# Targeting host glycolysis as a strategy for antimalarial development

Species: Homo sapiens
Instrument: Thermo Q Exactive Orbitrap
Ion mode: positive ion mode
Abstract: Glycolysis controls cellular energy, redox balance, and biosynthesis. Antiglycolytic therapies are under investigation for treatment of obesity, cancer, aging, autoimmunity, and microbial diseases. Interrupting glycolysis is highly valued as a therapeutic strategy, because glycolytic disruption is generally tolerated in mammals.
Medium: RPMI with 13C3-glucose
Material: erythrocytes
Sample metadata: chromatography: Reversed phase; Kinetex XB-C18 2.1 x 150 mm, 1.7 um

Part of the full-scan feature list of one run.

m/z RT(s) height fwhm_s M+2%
281.055 70 1.4e6 3 -
543.151 70 1.2e6 2 -
265.112 70 1.2e6 3 -
69.265 70 1.1e6 3 -
302.115 70 1.0e6 3 -
244.018 70 8.1e5 3 -
198.124 70 7.0e5 3 -
483.069 70 6.9e5 3 -
369.249 70 4.6e5 3 -
225.035 70 3.6e5 3 -
239.106 71 7.1e8 3 5
477.205 71 1.2e8 3 8
147.076 71 5.7e7 3 -
130.050 71 3.6e7 3 -
162.113 71 3.5e7 3 -
499.187 71 2.0e7 3 9
385.175 71 1.7e7 3 -
90.056 71 1.0e7 4 -
737.285 71 8.3e6 3 -
185.032 71 6.1e6 3 -
169.058 71 6.0e6 3 -
715.303 71 6.0e6 2 -
133.061 71 4.7e6 4 -
240.104 71 3.9e6 2 -
176.103 71 3.6e6 3 -
106.050 71 3.4e6 4 -
159.077 71 2.8e6 3 -
753.259 71 2.7e6 2 -
224.035 71 2.5e6 3 -
221.025 71 2.3e6 3 -
407.157 71 2.1e6 3 -
258.110 71 2.1e6 2 -
280.092 71 1.8e6 3 -
76.040 71 1.7e6 3 -
185.129 71 1.6e6 3 -
101.072 71 1.2e6 3 -
200.068 71 1.1e6 3 -
151.048 71 9.3e5 3 -
155.043 71 7.1e5 3 -
171.017 71 6.7e5 3 -
184.074 71 6.2e5 3 -
241.008 71 5.2e5 3 -
152.032 71 4.3e5 3 -
158.092 71 3.1e5 3 -
118.087 71 1.7e8 3 -
206.063 71 6.6e7 3 -
203.053 71 5.9e7 3 -
156.042 71 5.3e7 3 -
222.037 71 3.2e7 3 -
140.068 71 3.1e7 3 -
219.027 71 2.9e7 3 -
129.066 71 1.4e7 3 -
74.061 71 8.5e6 3 -
131.118 71 7.1e6 9 -
120.066 71 5.2e6 3 -
114.067 71 4.7e6 3 -
160.097 71 2.2e6 3 -
136.048 71 2.1e6 3 -
230.114 71 1.6e6 3 -
113.108 71 1.2e6 3 -
87.056 71 5.9e5 4 -
126.022 71 5.3e5 4 -
132.077 72 4.0e8 3 -
116.071 72 6.6e7 3 -
146.118 72 1.6e7 3 -
170.033 72 8.3e6 3 -
123.056 72 5.1e6 2 -
70.066 72 4.6e6 3 -
133.074 72 4.0e6 3 -
138.055 72 3.4e6 2 -
154.059 72 2.8e6 2 -
260.053 72 2.3e6 2 -
244.079 72 2.0e6 3 -
293.063 72 1.7e6 3 -
279.047 72 1.1e6 3 -
191.103 72 5.4e5 2 -
127.087 72 3.1e5 4 -
81.018 73 1.3e8 2 -
204.123 73 3.5e7 2 -
160.133 73 1.6e7 3 -
144.102 73 1.4e7 2 -
182.058 73 9.3e6 2 -
72.082 73 9.2e6 2 -
229.155 73 8.6e6 2 -
192.160 73 6.3e6 3 -
249.243 73 4.2e6 2 -
268.052 73 3.8e6 2 -
134.027 73 3.2e6 2 -
249.494 73 3.1e6 2 -
142.030 73 2.8e6 4 -
370.175 73 2.6e6 2 -
186.112 73 1.8e6 2 -
170.081 73 1.7e6 2 -
184.090 73 1.4e6 4 -
214.141 73 1.4e6 3 -
406.129 73 1.2e6 2 -
188.128 73 1.1e6 3 -
176.128 73 4.8e5 3 -
132.102 73 1.4e8 2 -
86.097 73 3.9e7 2 -
366.179 73 3.8e7 2 -
116.977 73 3.4e7 5 9
366.012 73 2.4e7 3 -
179.017 73 2.3e7 5 10
414.215 73 2.0e7 6 -
230.096 73 1.7e7 2 -
439.213 73 1.6e7 3 -
182.081 73 1.6e7 2 -
241.155 73 1.6e7 2 -
150.058 73 1.5e7 2 -
103.000 73 1.3e7 6 -
439.414 73 1.3e7 3 -
439.013 73 1.1e7 3 -
136.076 73 6.6e6 2 -
398.241 73 6.3e6 6 -
137.046 73 6.2e6 2 -
218.139 73 6.1e6 2 -
102.007 73 5.9e6 6 -
375.224 73 5.8e6 2 -
439.614 73 5.8e6 3 -
120.081 73 5.1e6 2 -
314.011 73 4.4e6 2 -
79.018 73 4.1e6 6 -
779.518 73 4.1e6 2 -
714.809 73 4.0e6 2 -
153.139 73 3.8e6 2 -
165.055 73 3.5e6 2 -
468.195 73 3.4e6 2 -
133.032 73 3.4e6 2 -
313.868 73 3.4e6 2 -
371.843 73 3.3e6 2 -
379.348 73 3.2e6 2 -
210.116 73 3.1e6 2 -
714.726 73 3.0e6 2 -
186.106 73 2.9e6 2 -
779.610 73 2.7e6 2 -
379.014 73 2.6e6 2 -
714.560 73 2.6e6 3 -
123.044 73 2.6e6 2 -
262.128 73 2.5e6 2 -
291.471 73 2.5e6 2 -
779.792 73 2.5e6 2 -
372.094 73 2.3e6 2 -
548.765 73 2.2e6 2 -
857.471 73 2.1e6 2 -
549.015 73 2.1e6 2 -
314.155 73 2.1e6 3 -
102.003 73 2.1e6 6 -
857.370 73 2.1e6 3 -
291.271 73 2.0e6 2 -
124.059 73 1.7e6 2 -
319.304 73 1.7e6 2 -
285.610 73 1.6e6 2 -
246.091 73 1.5e6 2 -
297.676 73 1.4e6 3 -
291.672 73 1.3e6 2 -
507.354 73 1.3e6 2 -
731.685 73 1.3e6 2 -
104.053 73 1.2e6 3 -
411.185 73 1.2e6 2 -
614.358 73 1.2e6 2 -
368.339 73 1.2e6 4 -
368.590 73 1.2e6 2 -
411.586 73 1.1e6 2 -
342.822 73 1.1e6 3 -
342.990 73 9.4e5 2 -
174.149 73 8.8e5 2 -
189.123 73 6.8e5 3 -
732.018 73 6.4e5 2 -
137.504 73 4.1e5 2 -
180.017 73 3.8e5 4 -
166.086 74 4.9e6 6 -
439.815 74 3.3e6 2 -
379.181 74 2.5e6 2 -
363.836 74 1.7e6 2 -
773.493 74 1.5e6 5 -
168.020 74 1.2e6 9 -
659.902 74 6.8e5 4 -
857.102 74 5.8e5 4 -
120.048 74 2.4e6 8 -
261.110 74 9.8e5 5 -
209.055 74 7.2e5 5 -
245.136 74 4.2e5 4 -
79.022 75 3.7e9 5 6
399.245 75 1.3e6 5 -
157.035 76 2.3e8 21 10
789.467 76 4.9e6 5 20
416.212 76 1.4e6 6 -
225.010 76 1.2e6 11 -
161.027 76 6.1e5 5 -
144.081 76 4.4e5 3 -
223.972 76 4.3e5 3 -
246.614 76 4.1e5 4 -
79.022 76 4.2e9 5 5
148.060 76 4.6e7 4 -
134.045 76 4.2e7 4 -
80.021 76 3.7e7 7 14
376.259 76 1.1e7 6 -
188.071 76 1.0e7 5 -
88.040 76 5.7e6 5 -
84.045 76 5.2e6 7 -
205.097 76 5.2e6 4 -
393.286 76 4.2e6 4 -
247.144 76 4.0e6 5 -
158.035 76 3.8e6 21 -
116.035 76 3.4e6 7 -
473.120 76 3.3e6 6 -
120.081 76 2.9e6 4 -
102.055 76 2.8e6 5 -
157.515 76 2.5e6 14 -
129.013 76 1.8e6 6 -
138.018 76 1.7e6 9 -
386.159 76 1.7e6 4 -
213.142 76 1.7e6 6 -
74.025 76 1.6e6 7 -
523.313 76 1.3e6 2 -
509.297 76 1.2e6 3 -
243.572 76 1.1e6 2 -
252.108 76 9.6e5 3 -
101.007 76 9.2e5 4 -
146.060 76 8.8e5 2 -
209.957 76 8.5e5 4 -
217.044 76 7.9e5 9 -
193.983 76 6.1e5 3 -
372.143 76 5.7e5 3 -
207.998 76 4.0e5 2 -
427.095 77 1.6e6 6 -
285.100 77 1.5e6 7 -
149.526 77 9.0e5 6 -
213.963 77 8.1e5 13 -
166.501 77 7.4e5 13 -
212.059 77 6.3e5 5 -
164.967 77 4.6e5 9 -
167.499 77 4.3e5 3 -
186.943 77 3.9e5 4 -
126.494 78 6.7e5 2 -
165.501 78 8.3e5 10 -
191.978 78 7.8e5 6 -
145.488 78 5.9e5 6 -
79.054 78 4.8e5 6 -
144.988 79 1.8e7 13 -
145.986 79 1.9e6 13 -
143.990 79 1.3e6 6 -
225.030 79 1.1e6 8 -
145.490 79 1.1e6 6 -
97.995 79 1.1e6 13 -
184.995 79 9.6e5 14 -
269.968 79 9.1e5 12 -
144.489 79 8.8e5 6 -
185.993 79 8.2e5 4 -
215.958 79 5.4e5 5 -
241.111 79 4.9e5 2 -
130.159 79 4.4e5 6 -
355.067 79 4.2e5 8 -
176.009 79 3.6e6 14 -
157.029 79 1.4e6 18 -
390.010 79 1.1e6 7 -
393.020 79 9.5e5 7 -
83.017 79 9.3e5 28 -
160.497 79 8.1e5 6 -
293.025 79 5.5e5 5 -
271.974 79 4.2e5 5 -
127.513 79 3.8e5 14 -
258.955 79 3.7e5 4 -
79.022 80 4.0e9 3 5
80.021 80 3.5e7 5 -
137.002 80 1.6e7 14 -
189.531 80 7.3e5 7 -
83.022 80 6.2e5 24 -
157.046 80 4.6e5 14 -
191.066 80 4.5e5 4 -
146.007 81 4.1e6 17 -
191.954 81 5.4e5 3 -
137.476 81 5.2e5 3 -
78.014 81 5.0e5 15 -
259.983 81 3.9e5 7 -
158.513 81 3.7e5 9 -
193.961 81 3.7e5 7 -
81.015 81 1.3e6 21 -
297.963 81 3.9e5 14 -
328.019 81 3.2e5 5 -
154.993 83 8.9e5 3 -
147.005 83 7.9e5 7 -
146.509 83 4.0e5 7 -
176.510 83 3.6e5 3 -
137.504 83 1.3e6 13 -
177.007 83 8.5e5 12 -
274.103 83 4.4e5 4 -
418.060 83 3.4e5 11 -
167.487 84 1.9e6 13 -
153.489 84 1.7e6 10 -
140.010 84 6.7e5 12 -
129.490 84 3.7e5 4 -
228.965 84 1.0e6 11 -
113.964 84 7.5e5 8 -
138.998 84 5.9e5 4 -
105.982 84 4.6e5 6 -
236.973 84 3.5e5 5 -
263.954 84 3.4e5 6 -
167.499 84 3.3e5 7 -
79.022 85 4.1e9 11 -
81.018 85 2.0e8 11 -
80.021 85 3.5e7 17 -
150.951 85 3.0e6 12 -
138.000 85 2.4e6 14 -
287.978 85 1.3e6 14 -
209.964 85 1.0e6 14 -
319.001 85 7.6e5 11 -
148.992 85 7.0e5 6 -
219.010 85 6.4e5 5 -
180.984 85 6.3e5 6 -
168.962 85 5.9e5 5 -
167.954 85 4.7e5 6 -
176.970 85 4.1e5 6 -
221.006 85 4.1e5 3 -
242.983 85 4.0e5 6 -
65.994 86 1.4e6 27 -
146.487 86 6.7e5 9 -
217.014 86 5.4e5 6 -
137.476 86 3.9e5 3 -
256.960 86 7.1e6 6 18
240.988 86 4.9e6 12 -
145.988 86 2.9e6 13 -
146.986 86 1.7e6 15 -
162.974 86 1.6e6 7 -
178.946 86 1.6e6 7 -
260.956 86 7.1e5 13 -
264.968 86 6.0e5 11 -
134.956 86 4.5e5 6 -
185.965 86 4.2e5 5 -
254.965 86 3.9e5 4 -
273.963 87 3.0e6 12 -
245.968 87 1.6e6 7 -
317.115 87 6.0e5 8 -
259.958 87 4.9e5 5 -
196.957 87 4.3e5 6 -
117.103 87 4.2e5 7 -
275.958 87 4.1e5 4 -
155.991 87 4.0e5 14 -
152.952 87 3.7e5 11 -
88.077 88 7.6e5 4 -
79.044 88 4.9e5 11 -
154.487 88 3.6e5 8 -
81.027 88 6.3e6 2 -
79.037 88 7.5e5 15 -
76.040 88 5.8e5 3 -
271.967 88 3.0e5 4 -
157.042 89 8.7e5 9 -
79.022 90 3.2e9 5 -
274.975 90 4.5e5 3 -
191.049 90 3.7e5 3 -
81.018 92 1.5e8 3 -
123.056 92 4.7e7 3 -
301.957 92 1.8e6 14 -
79.022 93 3.1e9 3 -
150.058 93 4.8e6 3 -
137.046 93 4.2e6 3 -
223.944 93 1.1e6 10 -
133.032 93 9.5e5 4 -
241.155 93 8.1e5 2 -
152.074 93 3.7e5 16 -
242.983 93 3.1e5 8 -
173.079 93 2.8e5 2 -
113.108 93 3.6e6 22 -
107.000 93 1.3e6 9 -
349.054 93 3.1e5 4 -
338.102 94 1.7e6 6 -
79.030 94 2.8e6 14 -
137.503 96 3.3e5 3 -
118.508 96 7.1e5 21 -
278.081 96 2.8e5 3 -
100.076 97 6.2e6 29 -
195.949 97 1.8e6 16 -
93.038 97 9.7e5 15 -
332.562 97 6.0e5 6 -
664.116 97 5.8e5 9 -
127.513 97 4.2e5 19 -
204.000 97 3.6e5 4 -
280.162 97 3.3e5 3 -
79.022 98 2.3e9 4 -
81.018 98 1.1e8 4 -
165.055 98 5.6e5 8 -
354.096 98 5.3e5 4 -
182.081 98 2.1e6 9 -
136.076 98 1.0e6 8 -
74.061 99 9.0e6 9 -
79.024 99 1.7e7 4 -
86.097 100 9.7e6 16 -
91.022 100 8.7e5 14 -
346.047 100 7.1e5 8 -
123.044 100 5.4e5 7 -
162.022 100 4.2e5 6 -
424.052 100 3.8e5 6 -
77.022 100 3.4e5 5 -
308.091 101 1.5e8 6 4
615.175 101 3.7e6 5 12
179.049 101 2.2e6 6 -
133.105 101 2.0e6 16 -
346.038 101 4.6e5 10 -
546.190 101 3.2e5 6 -
